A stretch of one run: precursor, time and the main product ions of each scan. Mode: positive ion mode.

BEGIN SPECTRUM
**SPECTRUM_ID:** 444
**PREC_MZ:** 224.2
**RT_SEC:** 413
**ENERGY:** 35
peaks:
165.1 (3);
178.0 (8);
179.9 (2);
182.9 (100);
196.3 (2);
200.8 (7);
206.0 (7);
207.1 (80);
208.1 (8)
END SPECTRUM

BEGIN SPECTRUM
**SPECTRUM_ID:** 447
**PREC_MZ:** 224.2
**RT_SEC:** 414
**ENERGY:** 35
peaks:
165.1 (3);
178.0 (7);
179.3 (3);
180.1 (3);
182.0 (4);
183.0 (100);
193.9 (3);
200.9 (8);
206.0 (9);
207.1 (80);
208.0 (10)
END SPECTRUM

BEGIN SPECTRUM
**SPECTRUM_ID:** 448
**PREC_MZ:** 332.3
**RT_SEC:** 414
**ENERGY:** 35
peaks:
97.0 (4);
207.2 (3);
223.1 (4);
227.0 (4);
248.8 (4);
250.9 (3);
253.8 (3);
258.4 (4);
269.1 (19);
272.2 (6);
272.9 (8);
286.0 (3);
287.0 (18);
290.8 (35);
296.2 (3);
302.5 (9);
308.6 (11);
313.6 (100);
314.4 (35);
315.0 (10);
317.3 (7);
318.8 (6)
END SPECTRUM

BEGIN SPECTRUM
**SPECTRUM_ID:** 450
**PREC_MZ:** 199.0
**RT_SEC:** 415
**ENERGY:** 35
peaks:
67.0 (20);
68.9 (52);
72.0 (20);
80.9 (56);
82.9 (96);
86.0 (23);
93.0 (45);
94.9 (52);
97.0 (100);
100.0 (36);
107.0 (63);
110.4 (19);
111.1 (46);
114.1 (36);
121.1 (50);
125.0 (24);
128.1 (30);
139.0 (21);
157.9 (61);
163.1 (20);
180.3 (21);
181.1 (42)
END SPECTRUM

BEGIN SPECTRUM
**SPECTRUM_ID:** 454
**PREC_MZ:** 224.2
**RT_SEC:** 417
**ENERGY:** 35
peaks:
164.4 (4);
165.1 (3);
178.0 (7);
182.8 (100);
200.8 (4);
206.6 (23);
207.2 (59);
208.0 (9)
END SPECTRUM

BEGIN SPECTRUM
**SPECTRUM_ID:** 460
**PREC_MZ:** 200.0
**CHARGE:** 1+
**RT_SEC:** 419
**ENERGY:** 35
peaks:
159.0 (100);
182.1 (2)
END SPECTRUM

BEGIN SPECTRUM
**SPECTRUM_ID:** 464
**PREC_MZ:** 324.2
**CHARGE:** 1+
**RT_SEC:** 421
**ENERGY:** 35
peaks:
212.0 (3);
268.1 (100);
279.0 (2)
END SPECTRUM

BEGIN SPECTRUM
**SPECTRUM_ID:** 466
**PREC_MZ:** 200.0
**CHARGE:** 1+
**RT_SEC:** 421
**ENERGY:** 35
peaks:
159.0 (100)
END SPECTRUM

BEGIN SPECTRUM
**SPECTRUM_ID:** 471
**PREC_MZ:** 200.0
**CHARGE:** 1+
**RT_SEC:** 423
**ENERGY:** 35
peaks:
158.9 (100);
182.0 (2)
END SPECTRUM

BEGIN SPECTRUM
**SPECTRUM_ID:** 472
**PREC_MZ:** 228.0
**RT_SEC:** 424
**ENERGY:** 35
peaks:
181.8 (3);
186.9 (100);
191.2 (2);
209.2 (4);
210.1 (4)
END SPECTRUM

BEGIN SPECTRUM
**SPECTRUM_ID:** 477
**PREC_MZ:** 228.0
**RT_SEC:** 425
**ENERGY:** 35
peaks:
186.9 (100);
209.1 (3);
210.1 (4)
END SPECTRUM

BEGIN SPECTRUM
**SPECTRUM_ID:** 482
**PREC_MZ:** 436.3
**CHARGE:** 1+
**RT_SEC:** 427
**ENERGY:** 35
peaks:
149.1 (3);
390.9 (100)
END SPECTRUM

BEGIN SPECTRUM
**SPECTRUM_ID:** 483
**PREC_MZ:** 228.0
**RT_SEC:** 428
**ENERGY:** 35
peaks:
186.9 (100);
209.0 (4);
210.0 (5)
END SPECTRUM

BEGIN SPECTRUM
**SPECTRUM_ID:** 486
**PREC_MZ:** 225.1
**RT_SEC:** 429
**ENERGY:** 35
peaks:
81.0 (3);
99.1 (3);
100.1 (3);
105.0 (7);
111.0 (3);
123.1 (5);
137.0 (4);
147.1 (14);
165.0 (5);
167.1 (8);
168.9 (3);
179.0 (23);
181.0 (4);
183.1 (24);
184.0 (64);
189.0 (24);
195.0 (3);
197.0 (16);
201.9 (4);
207.0 (100);
208.1 (21);
209.1 (17)
END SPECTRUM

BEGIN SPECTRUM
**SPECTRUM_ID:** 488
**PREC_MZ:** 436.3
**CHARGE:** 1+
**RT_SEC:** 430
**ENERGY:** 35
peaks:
278.9 (3);
391.0 (100)
END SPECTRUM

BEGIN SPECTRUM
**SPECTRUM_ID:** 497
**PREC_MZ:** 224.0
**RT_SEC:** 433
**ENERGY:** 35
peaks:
151.9 (3);
153.0 (4);
165.0 (5);
177.8 (4);
182.9 (100);
193.1 (3);
195.1 (4);
200.9 (6);
203.7 (3);
206.2 (8);
207.1 (40);
208.1 (9)
END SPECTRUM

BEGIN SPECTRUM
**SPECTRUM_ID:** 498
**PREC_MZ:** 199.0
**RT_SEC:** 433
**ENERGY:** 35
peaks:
67.0 (20);
68.9 (60);
72.0 (20);
78.9 (28);
81.0 (51);
82.9 (100);
86.0 (22);
93.0 (45);
95.1 (49);
97.0 (99);
100.0 (44);
107.0 (70);
111.0 (63);
114.0 (38);
121.1 (72);
125.0 (26);
128.1 (32);
139.0 (19);
158.1 (47);
163.1 (24);
180.5 (21);
181.2 (44)
END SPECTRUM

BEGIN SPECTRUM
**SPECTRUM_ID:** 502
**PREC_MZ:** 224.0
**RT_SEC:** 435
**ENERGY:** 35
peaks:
152.6 (8);
163.9 (2);
178.2 (3);
182.9 (100);
196.0 (2);
200.8 (6);
205.3 (3);
206.1 (4);
207.1 (37);
208.1 (12)
END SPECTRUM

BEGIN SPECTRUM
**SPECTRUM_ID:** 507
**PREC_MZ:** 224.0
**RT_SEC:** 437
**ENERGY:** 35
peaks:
152.1 (3);
177.4 (3);
178.1 (5);
180.1 (4);
182.9 (100);
193.4 (2);
195.9 (3);
200.8 (7);
205.1 (4);
206.1 (6);
207.1 (31);
208.1 (10)
END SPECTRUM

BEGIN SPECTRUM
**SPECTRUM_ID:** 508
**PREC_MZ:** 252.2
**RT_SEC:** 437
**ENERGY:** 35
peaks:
103.9 (3);
116.9 (3);
151.0 (4);
155.8 (2);
159.1 (3);
172.1 (2);
176.1 (4);
192.7 (2);
194.1 (3);
196.2 (3);
207.0 (100);
210.9 (22);
224.3 (8);
234.0 (22);
234.9 (7);
251.9 (4)
END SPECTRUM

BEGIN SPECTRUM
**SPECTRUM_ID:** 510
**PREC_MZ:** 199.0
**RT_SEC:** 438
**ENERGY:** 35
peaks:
66.9 (17);
69.0 (55);
72.0 (20);
79.0 (23);
81.0 (57);
83.0 (96);
86.0 (21);
93.0 (41);
94.9 (59);
97.0 (100);
100.1 (29);
106.9 (59);
111.0 (65);
114.1 (25);
121.0 (54);
125.0 (34);
128.1 (31);
135.1 (18);
158.0 (51);
163.1 (21);
180.4 (29);
181.1 (36)
END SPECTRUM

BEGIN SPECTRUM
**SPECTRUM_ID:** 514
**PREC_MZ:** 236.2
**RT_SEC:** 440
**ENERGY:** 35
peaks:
151.1 (12);
166.1 (100);
180.0 (4);
195.0 (3);
218.0 (4);
221.0 (3)
END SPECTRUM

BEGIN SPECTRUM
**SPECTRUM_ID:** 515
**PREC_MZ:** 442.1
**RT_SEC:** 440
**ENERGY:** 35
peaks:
175.3 (38);
177.3 (17);
187.3 (23);
193.4 (32);
199.1 (25);
218.4 (28);
267.4 (41);
283.4 (19);
285.1 (64);
298.0 (28);
311.2 (25);
367.4 (52);
379.8 (21);
383.0 (46);
396.2 (100);
397.5 (22);
401.5 (87);
418.4 (19);
419.3 (58);
423.5 (65)
END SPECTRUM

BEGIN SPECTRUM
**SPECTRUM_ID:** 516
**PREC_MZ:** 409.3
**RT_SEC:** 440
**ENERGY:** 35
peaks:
174.7 (23);
191.9 (21);
195.0 (73);
221.5 (21);
247.3 (38);
260.1 (36);
265.5 (27);
280.5 (23);
283.2 (74);
296.1 (19);
297.0 (45);
311.2 (32);
319.9 (28);
353.4 (73);
363.0 (26);
364.0 (56);
368.0 (100);
382.7 (58);
385.3 (36);
389.0 (37);
392.2 (25);
409.0 (27)
END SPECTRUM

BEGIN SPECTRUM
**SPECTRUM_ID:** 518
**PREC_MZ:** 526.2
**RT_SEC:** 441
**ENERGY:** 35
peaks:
282.9 (17);
290.7 (14);
467.3 (48);
479.7 (49);
481.4 (19);
482.2 (16);
484.7 (16);
493.9 (24);
496.8 (53);
508.9 (100);
526.4 (14)
END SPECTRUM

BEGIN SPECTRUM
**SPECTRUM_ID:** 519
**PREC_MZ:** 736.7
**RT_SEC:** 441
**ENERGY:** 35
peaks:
521.5 (100);
650.5 (44);
690.9 (49);
719.0 (29)
END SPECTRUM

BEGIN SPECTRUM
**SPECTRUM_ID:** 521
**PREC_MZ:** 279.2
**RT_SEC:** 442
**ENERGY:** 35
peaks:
95.0 (3);
133.1 (2);
134.8 (2);
149.0 (26);
167.0 (5);
203.2 (3);
204.8 (100);
219.1 (5);
222.8 (3);
233.1 (9);
235.1 (2);
237.4 (7);
243.3 (4);
250.7 (2);
251.4 (2);
261.1 (17)
END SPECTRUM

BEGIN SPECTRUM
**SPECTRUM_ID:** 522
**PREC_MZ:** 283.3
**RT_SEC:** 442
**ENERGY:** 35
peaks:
89.0 (10);
95.0 (13);
97.0 (8);
109.0 (9);
121.0 (5);
123.1 (5);
133.1 (12);
135.0 (12);
149.3 (14);
151.1 (8);
163.1 (6);
177.1 (27);
195.2 (7);
213.0 (5);
223.3 (7);
237.1 (22);
238.9 (4);
241.2 (10);
242.0 (9);
247.1 (27);
265.2 (100);
267.0 (8)
END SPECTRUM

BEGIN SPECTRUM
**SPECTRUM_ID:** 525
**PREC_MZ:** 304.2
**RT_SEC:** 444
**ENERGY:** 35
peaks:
103.0 (3);
132.3 (3);
166.1 (3);
179.9 (4);
183.1 (3);
199.0 (14);
218.9 (5);
223.1 (3);
244.8 (11);
256.1 (7);
257.9 (15);
258.8 (17);
259.9 (4);
262.9 (96);
263.8 (32);
269.0 (4);
273.1 (6);
276.4 (3);
280.6 (12);
286.1 (45);
286.9 (100);
303.9 (6)
END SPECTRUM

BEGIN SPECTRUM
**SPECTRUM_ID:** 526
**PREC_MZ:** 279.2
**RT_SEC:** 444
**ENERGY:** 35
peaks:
95.0 (3);
132.9 (2);
148.9 (30);
161.1 (2);
167.0 (12);
204.8 (100);
221.2 (4);
223.0 (3);
233.2 (8);
235.0 (4);
237.4 (7);
238.1 (5);
243.2 (3);
251.0 (3);
261.1 (27);
279.2 (3)
END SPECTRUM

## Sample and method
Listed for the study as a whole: Petroselinum crispum, blank sample
Instrument: LTQ-FT (Thermo Fisher Scientific)
Sample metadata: treatment: greenhouse grown, 15N labeled; cultivar: Paramount; organism: Petroselinum crispum; tissue: shoot
Title: LC-MS analysis of parsley
Repository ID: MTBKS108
